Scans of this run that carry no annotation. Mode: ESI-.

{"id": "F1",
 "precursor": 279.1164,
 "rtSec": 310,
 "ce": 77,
 "ms2": [[71.245, 9.4], [137.105, 100.0], [201.554, 8.4], [279.117, 9.1]]}

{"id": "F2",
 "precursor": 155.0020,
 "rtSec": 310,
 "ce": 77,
 "ms2": [[41.640, 96.2], [50.138, 96.5], [54.456, 86.7], [62.546, 96.9], [79.050, 87.4], [91.998, 100.0]]}

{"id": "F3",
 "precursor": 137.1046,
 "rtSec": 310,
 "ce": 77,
 "ms2": [[90.096, 0.8], [137.105, 100.0]]}

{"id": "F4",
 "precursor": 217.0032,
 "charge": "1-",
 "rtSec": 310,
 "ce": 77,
 "ms2": [[55.976, 3.3], [59.014, 100.0], [174.993, 26.5], [179.870, 3.6], [217.003, 4.8]]}

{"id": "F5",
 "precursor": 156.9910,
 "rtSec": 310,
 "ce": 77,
 "ms2": [[59.014, 100.0], [88.039, 9.7], [119.934, 13.4], [147.174, 10.0]]}

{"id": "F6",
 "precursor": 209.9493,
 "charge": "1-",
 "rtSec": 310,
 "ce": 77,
 "ms2": [[47.663, 5.4], [49.232, 5.2], [61.988, 100.0], [67.170, 4.9], [209.950, 12.5]]}

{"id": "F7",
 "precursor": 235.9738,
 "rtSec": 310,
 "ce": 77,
 "ms2": [[51.335, 12.7], [52.307, 11.9], [58.539, 16.6], [59.014, 100.0], [95.444, 14.1], [99.280, 12.3], [197.986, 13.9]]}

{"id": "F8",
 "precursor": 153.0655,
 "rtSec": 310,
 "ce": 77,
 "ms2": [[54.448, 65.7], [55.522, 60.4], [67.004, 65.7], [71.801, 73.5], [72.526, 66.3], [76.553, 67.9], [109.076, 100.0], [110.113, 64.1], [137.629, 75.0]]}

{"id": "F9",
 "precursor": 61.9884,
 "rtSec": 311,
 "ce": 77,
 "ms2": [[45.994, 6.3], [61.988, 100.0]]}

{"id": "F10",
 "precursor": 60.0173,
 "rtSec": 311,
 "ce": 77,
 "ms2": [[60.017, 100.0]]}

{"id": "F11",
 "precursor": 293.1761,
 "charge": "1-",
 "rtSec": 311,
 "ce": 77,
 "ms2": [[71.014, 6.1], [71.986, 3.4], [116.048, 2.7], [148.053, 4.4], [192.116, 9.3], [193.160, 3.5], [220.147, 50.2], [221.155, 100.0], [236.106, 61.5]]}

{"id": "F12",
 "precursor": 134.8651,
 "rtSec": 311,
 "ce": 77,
 "ms2": [[112.120, 2.1], [134.866, 100.0]]}

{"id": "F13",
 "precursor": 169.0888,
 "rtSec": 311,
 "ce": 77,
 "ms2": [[64.051, 32.0], [152.063, 100.0], [169.089, 96.4]]}

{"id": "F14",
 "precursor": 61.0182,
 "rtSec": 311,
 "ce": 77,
 "ms2": [[61.018, 100.0]]}

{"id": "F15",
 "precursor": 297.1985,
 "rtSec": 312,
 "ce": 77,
 "ms2": [[91.004, 4.9], [96.889, 4.6], [128.856, 5.6], [137.105, 100.0], [166.911, 4.8]]}

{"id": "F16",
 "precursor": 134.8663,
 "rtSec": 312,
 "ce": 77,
 "ms2": [[51.888, 2.2], [73.729, 2.2], [99.010, 1.9], [107.567, 2.0], [119.472, 2.4], [134.866, 100.0]]}

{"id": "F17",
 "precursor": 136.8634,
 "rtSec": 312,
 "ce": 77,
 "ms2": [[46.002, 40.4], [90.096, 59.4], [136.863, 100.0]]}

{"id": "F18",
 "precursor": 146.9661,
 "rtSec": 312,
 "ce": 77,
 "ms2": [[45.993, 5.0], [61.988, 100.0]]}

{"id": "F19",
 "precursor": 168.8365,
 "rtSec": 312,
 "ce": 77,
 "ms2": [[72.009, 14.4], [132.874, 9.9], [151.198, 10.5], [152.063, 10.7], [168.837, 100.0]]}

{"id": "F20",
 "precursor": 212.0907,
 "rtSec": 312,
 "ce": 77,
 "ms2": [[61.989, 22.0], [85.956, 6.5], [97.997, 5.9], [130.087, 100.0]]}

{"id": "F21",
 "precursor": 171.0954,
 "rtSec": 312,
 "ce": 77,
 "ms2": [[101.028, 49.0], [154.069, 100.0], [157.960, 51.4], [161.195, 49.1], [171.096, 52.9]]}

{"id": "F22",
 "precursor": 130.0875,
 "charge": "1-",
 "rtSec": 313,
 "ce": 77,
 "ms2": [[84.082, 0.8], [130.088, 100.0]]}

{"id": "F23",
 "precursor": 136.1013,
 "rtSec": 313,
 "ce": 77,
 "ms2": [[74.240, 1.6], [136.101, 100.0]]}

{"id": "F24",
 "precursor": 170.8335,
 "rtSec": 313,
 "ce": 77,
 "ms2": [[82.157, 5.9], [105.664, 5.5], [131.342, 5.5], [154.069, 16.3], [170.834, 100.0]]}

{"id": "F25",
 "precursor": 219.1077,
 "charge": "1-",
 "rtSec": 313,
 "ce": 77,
 "ms2": [[59.014, 5.0], [123.847, 2.4], [137.105, 100.0], [137.125, 2.6]]}

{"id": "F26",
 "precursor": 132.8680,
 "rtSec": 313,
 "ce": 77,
 "ms2": [[45.945, 2.2], [46.634, 2.1], [68.773, 2.4], [84.513, 2.2], [132.868, 100.0]]}

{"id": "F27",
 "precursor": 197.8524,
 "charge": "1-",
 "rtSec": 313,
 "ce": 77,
 "ms2": [[45.216, 3.7], [61.988, 100.0], [66.439, 3.3], [88.059, 3.1], [128.623, 3.2]]}

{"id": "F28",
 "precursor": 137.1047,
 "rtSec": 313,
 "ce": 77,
 "ms2": [[46.002, 0.5], [90.096, 0.8], [137.105, 100.0]]}

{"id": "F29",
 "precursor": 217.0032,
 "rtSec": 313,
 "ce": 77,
 "ms2": [[59.014, 100.0], [173.999, 3.4], [174.992, 25.9], [189.231, 3.3], [217.004, 7.3]]}

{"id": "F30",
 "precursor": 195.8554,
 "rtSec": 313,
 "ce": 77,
 "ms2": [[45.994, 4.7], [53.278, 3.7], [61.988, 100.0], [121.828, 4.3], [159.078, 3.6]]}

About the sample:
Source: Escherichia coli
Acquired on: Thermo Orbitrap Exploris 240
This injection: strain: clinical isolate; dose: 4x MIC; material: bacterial cell pellet; time: 0 h
Title: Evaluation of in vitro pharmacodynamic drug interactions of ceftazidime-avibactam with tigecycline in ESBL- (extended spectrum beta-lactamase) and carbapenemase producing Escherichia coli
